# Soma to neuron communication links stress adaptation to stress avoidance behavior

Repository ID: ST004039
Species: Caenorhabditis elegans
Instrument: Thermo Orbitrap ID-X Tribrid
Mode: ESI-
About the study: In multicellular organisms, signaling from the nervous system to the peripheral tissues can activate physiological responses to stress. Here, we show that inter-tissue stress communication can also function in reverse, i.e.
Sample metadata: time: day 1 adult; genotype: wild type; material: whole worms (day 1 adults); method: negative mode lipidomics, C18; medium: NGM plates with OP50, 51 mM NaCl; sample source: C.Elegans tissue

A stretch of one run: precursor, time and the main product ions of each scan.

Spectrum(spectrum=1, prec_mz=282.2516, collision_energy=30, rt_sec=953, peak_mz=[83.050, 85.220, 100.302, 113.450, 188.477, 282.252], h=[7, 7, 7, 6, 7, 100])

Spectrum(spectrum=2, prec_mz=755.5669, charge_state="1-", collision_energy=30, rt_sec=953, peak_mz=[100.934, 281.248, 293.251, 294.253, 305.248, 306.252, 307.255, 308.257, 466.321, 755.568], h=[12, 11, 12, 9, 64, 100, 74, 23, 10, 29])

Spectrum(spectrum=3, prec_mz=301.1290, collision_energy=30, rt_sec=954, peak_mz=[59.014, 301.129], h=[100, 45])

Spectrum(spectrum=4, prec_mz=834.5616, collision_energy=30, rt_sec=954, peak_mz=[168.043, 269.248, 283.264, 305.249, 311.296, 464.314, 752.561, 758.628, 759.629, 760.620], h=[23, 93, 100, 94, 10, 9, 17, 12, 57, 80])

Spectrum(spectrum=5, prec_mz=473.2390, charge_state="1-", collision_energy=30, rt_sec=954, peak_mz=[59.014, 83.078, 87.009, 154.890], h=[100, 20, 37, 19])

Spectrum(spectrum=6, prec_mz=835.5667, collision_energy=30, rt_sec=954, peak_mz=[168.044, 269.249, 270.252, 283.264, 284.268, 305.248, 306.252, 753.564, 760.631, 761.606], h=[19, 98, 47, 100, 59, 92, 72, 28, 38, 84])

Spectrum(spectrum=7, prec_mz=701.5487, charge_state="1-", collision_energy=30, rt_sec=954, peak_mz=[188.052, 253.218, 349.186, 415.725, 559.961, 604.024, 626.569], h=[74, 99, 86, 82, 100, 72, 93])

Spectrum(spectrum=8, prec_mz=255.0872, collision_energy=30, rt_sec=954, peak_mz=[124.102], h=[100])

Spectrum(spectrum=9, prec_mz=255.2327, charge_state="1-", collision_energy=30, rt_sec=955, peak_mz=[255.124, 255.162, 255.197, 255.232, 255.259], h=[1, 1, 9, 100, 2])

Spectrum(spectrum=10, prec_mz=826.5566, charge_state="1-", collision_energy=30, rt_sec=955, peak_mz=[140.012, 267.233, 281.209, 281.248, 281.285, 282.253, 283.263, 295.268, 480.307, 744.557], h=[5, 5, 6, 100, 6, 5, 33, 7, 6, 19])

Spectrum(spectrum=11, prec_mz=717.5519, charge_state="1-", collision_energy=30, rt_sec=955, peak_mz=[140.013, 255.234, 267.233, 268.236, 269.242, 270.243, 281.249, 282.252, 283.259, 452.305], h=[11, 12, 94, 100, 34, 10, 88, 99, 36, 10])

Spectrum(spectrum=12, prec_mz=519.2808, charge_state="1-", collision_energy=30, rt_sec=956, peak_mz=[59.014, 104.994, 113.061, 491.038], h=[100, 37, 56, 41])

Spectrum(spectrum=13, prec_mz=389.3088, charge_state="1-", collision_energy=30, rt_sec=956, peak_mz=[51.577, 59.014, 62.298, 143.070, 153.769, 157.685, 166.427], h=[3, 100, 4, 4, 4, 4, 4])

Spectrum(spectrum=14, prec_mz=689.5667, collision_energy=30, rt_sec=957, peak_mz=[180.039, 241.218, 269.247, 349.836, 629.579], h=[18, 100, 23, 19, 83])

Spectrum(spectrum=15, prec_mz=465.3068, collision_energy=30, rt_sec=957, peak_mz=[58.677, 59.014, 77.342, 179.771, 196.491, 405.288], h=[18, 100, 19, 13, 17, 25])

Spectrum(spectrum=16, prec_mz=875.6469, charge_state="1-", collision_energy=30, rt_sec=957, peak_mz=[215.184, 295.264, 296.268, 297.271, 431.956, 801.615], h=[10, 70, 100, 51, 12, 29])

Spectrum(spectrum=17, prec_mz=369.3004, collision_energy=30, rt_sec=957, peak_mz=[59.014, 197.549, 369.297], h=[55, 28, 100])

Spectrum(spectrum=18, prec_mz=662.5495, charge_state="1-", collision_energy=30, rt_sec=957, peak_mz=[70.590, 90.857, 149.961, 230.323, 286.443, 416.333, 626.574], h=[17, 16, 15, 15, 17, 18, 100])

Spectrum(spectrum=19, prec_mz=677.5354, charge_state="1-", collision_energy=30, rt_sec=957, peak_mz=[73.583, 109.286, 114.863, 171.338, 358.501], h=[100, 91, 99, 99, 98])

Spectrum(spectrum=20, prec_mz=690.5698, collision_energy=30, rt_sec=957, peak_mz=[81.891, 84.977, 241.217, 378.816, 403.953, 448.321, 572.525], h=[10, 11, 100, 10, 8, 10, 11])

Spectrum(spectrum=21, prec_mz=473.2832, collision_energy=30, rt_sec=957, peak_mz=[59.014, 87.009, 104.896, 473.283], h=[30, 10, 6, 100])

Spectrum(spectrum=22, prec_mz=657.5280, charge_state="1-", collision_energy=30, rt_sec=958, peak_mz=[220.765, 260.161, 276.159, 281.210, 383.909, 436.345, 461.928, 541.701, 561.646, 634.702], h=[89, 83, 90, 100, 86, 88, 84, 88, 85, 84])

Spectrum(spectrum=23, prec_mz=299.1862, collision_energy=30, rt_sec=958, peak_mz=[53.042, 59.014, 65.061, 73.030, 87.009, 217.003, 299.189], h=[24, 64, 23, 28, 72, 28, 100])

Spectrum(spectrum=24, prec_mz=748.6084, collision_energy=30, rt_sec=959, peak_mz=[111.930, 121.030, 138.049, 341.304, 383.220, 429.137, 482.160, 626.573, 627.580], h=[13, 16, 11, 20, 14, 12, 12, 100, 20])

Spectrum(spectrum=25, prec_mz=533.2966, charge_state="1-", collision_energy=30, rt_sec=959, peak_mz=[59.014, 97.066, 99.046, 230.849, 424.366], h=[100, 38, 50, 43, 42])

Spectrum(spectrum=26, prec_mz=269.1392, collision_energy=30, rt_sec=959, peak_mz=[87.119], h=[100])

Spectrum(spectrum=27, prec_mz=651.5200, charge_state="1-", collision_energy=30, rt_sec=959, peak_mz=[78.196, 87.854, 98.331, 114.446], h=[85, 98, 82, 100])

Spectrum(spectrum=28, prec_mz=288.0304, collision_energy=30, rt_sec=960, peak_mz=[59.014, 185.962, 203.973, 227.973, 228.981], h=[100, 5, 13, 17, 4])

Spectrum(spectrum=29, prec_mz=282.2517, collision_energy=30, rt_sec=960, peak_mz=[80.202, 80.209, 107.787, 149.364, 249.909, 282.252], h=[6, 7, 7, 8, 7, 100])

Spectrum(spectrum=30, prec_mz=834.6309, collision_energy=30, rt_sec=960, peak_mz=[168.043, 169.047, 269.248, 283.265, 305.248, 757.625, 758.620, 759.630, 760.632, 761.633], h=[22, 6, 7, 7, 8, 10, 10, 29, 100, 4])
